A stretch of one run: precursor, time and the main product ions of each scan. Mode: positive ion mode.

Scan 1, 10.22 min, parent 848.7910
547.4697  10.6; 548.4752  35.3; 549.4820  59.5; 550.4915  73.4; 551.4944  84.4; 552.5052  11.3; 553.5092  10.7; 573.4885  16.8; 574.4910  64.7; 575.4964  100.0; 576.5060  46.6; 577.5103  58.3; 578.5221  4.9; 579.5240  6.1; 601.5159  8.0; 602.5221  28.3; 603.5261  39.5; 813.7202  5.8; 831.7350  28.0; 846.0378  4.3

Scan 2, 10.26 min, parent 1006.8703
102.1285  4.6; 603.5387  1.4; 623.5031  1.7; 625.5197  7.2; 627.5330  4.0; 651.5280  1.3; 651.5416  2.6; 699.5222  1.1; 916.8293  2.6; 942.8464  100.0; 955.7723  5.0; 972.6917  1.2; 972.7991  79.0; 972.9489  6.4; 992.8621  68.9; 1006.8757  16.9

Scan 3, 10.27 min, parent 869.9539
263.2364  1.0; 535.4710  14.4; 537.4867  32.5; 547.4731  2.6; 549.4819  5.7; 561.4860  30.5; 563.5041  12.0; 575.5031  28.9; 577.5170  2.0; 589.5172  5.0; 603.5377  1.1; 834.6005  2.2; 834.7516  100.0

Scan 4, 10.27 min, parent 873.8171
245.2263  2.3; 261.2215  5.1; 263.2371  7.4; 264.2403  3.4; 313.2737  4.3; 314.2773  2.3; 337.2733  2.9; 573.4865  28.9; 574.4895  44.0; 575.5000  85.9; 576.5034  100.0; 577.5167  24.3; 578.5201  34.4; 599.5004  62.8; 600.5042  97.9; 601.5192  15.2; 602.5192  29.2; 604.5355  2.4; 834.7505  5.0; 838.7349  14.2; 856.7423  95.9; 870.9704  8.7

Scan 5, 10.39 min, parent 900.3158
339.2889  2.3; 575.5020  3.5; 576.5056  4.0; 577.5161  9.5; 578.5219  16.0; 579.5250  8.9; 599.5023  15.3; 600.5068  36.0; 601.5167  100.0; 602.5226  43.6; 603.5302  60.2; 604.5374  7.7; 605.5403  5.0; 625.5176  2.3; 626.5211  7.2; 627.5264  6.6; 860.7681  5.4; 865.7534  3.2; 882.7609  10.8; 883.7667  29.7; 897.9073  2.3; 900.3077  3.8

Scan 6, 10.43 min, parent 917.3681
610.9241  1.3; 611.8793  12.0; 612.8839  100.0; 613.8909  81.3; 614.8958  7.8; 886.7827  2.3; 914.4042  2.4

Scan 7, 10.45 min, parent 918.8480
88.1131  1.2; 610.8693  1.2; 611.8787  6.2; 612.8852  14.7; 613.8889  100.0; 614.8932  84.2; 615.8988  5.9; 915.8098  1.6; 916.3392  6.6; 918.8445  6.5

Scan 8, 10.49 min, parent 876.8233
263.2364  2.2; 264.2397  1.8; 265.2493  1.7; 313.2730  1.1; 369.3514  3.4; 574.4885  1.3; 575.5011  23.1; 576.5051  72.9; 577.5099  100.0; 578.5200  66.6; 579.5231  69.4; 601.5175  19.2; 602.5206  76.0; 603.5241  93.2; 604.5353  5.0; 605.5386  6.3; 688.5992  1.7; 841.7517  3.2; 859.7631  22.7; 873.9758  5.4

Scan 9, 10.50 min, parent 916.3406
610.8705  4.1; 611.8776  48.3; 612.8848  44.0; 613.8905  16.0; 614.8925  1.7; 879.7390  14.8; 913.4023  0.9; 916.3352  100.0

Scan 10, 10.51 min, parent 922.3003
610.8715  7.1; 611.8779  85.7; 612.8844  78.7; 613.8895  30.5; 614.8917  4.6; 615.8960  3.3; 616.8985  4.3; 617.9008  2.7; 916.3385  90.8; 916.8162  3.7; 922.3013  100.0

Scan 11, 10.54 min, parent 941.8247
59.0627  11.9; 264.2676  1.3; 591.5338  5.1; 599.4993  1.3; 607.8513  21.4; 608.8584  26.3; 609.8648  23.2; 610.8690  14.8; 611.8763  11.4; 612.8835  7.2; 613.5180  1.0; 613.8904  3.7; 614.6180  1.3; 615.5331  1.5; 625.5161  2.2; 894.8640  4.9; 905.7539  69.8; 912.3124  100.0; 912.7994  18.6; 941.8250  97.9

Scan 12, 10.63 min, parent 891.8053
59.0627  3.0; 371.3586  2.0; 523.4681  4.5; 551.5021  100.0; 575.5045  1.4; 576.5066  2.7; 579.5345  4.6; 590.5175  1.7; 591.5284  4.9; 592.5339  9.3; 593.5417  4.1; 594.5436  3.0; 603.5278  3.9; 604.5294  4.0; 617.5429  1.2; 618.5510  2.6; 824.6547  1.7; 824.7661  87.9; 873.8720  2.9; 874.7778  1.1; 891.8080  83.0

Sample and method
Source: Homo sapiens
Study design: Human plasma lipidomics after dietary interventions: a saturated versus monounsaturated fat diet for 4 weeks, or overfeeding for 2 weeks. Runs are mostly individual plasma samples plus reference pooled samples.
This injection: material: plasma
Data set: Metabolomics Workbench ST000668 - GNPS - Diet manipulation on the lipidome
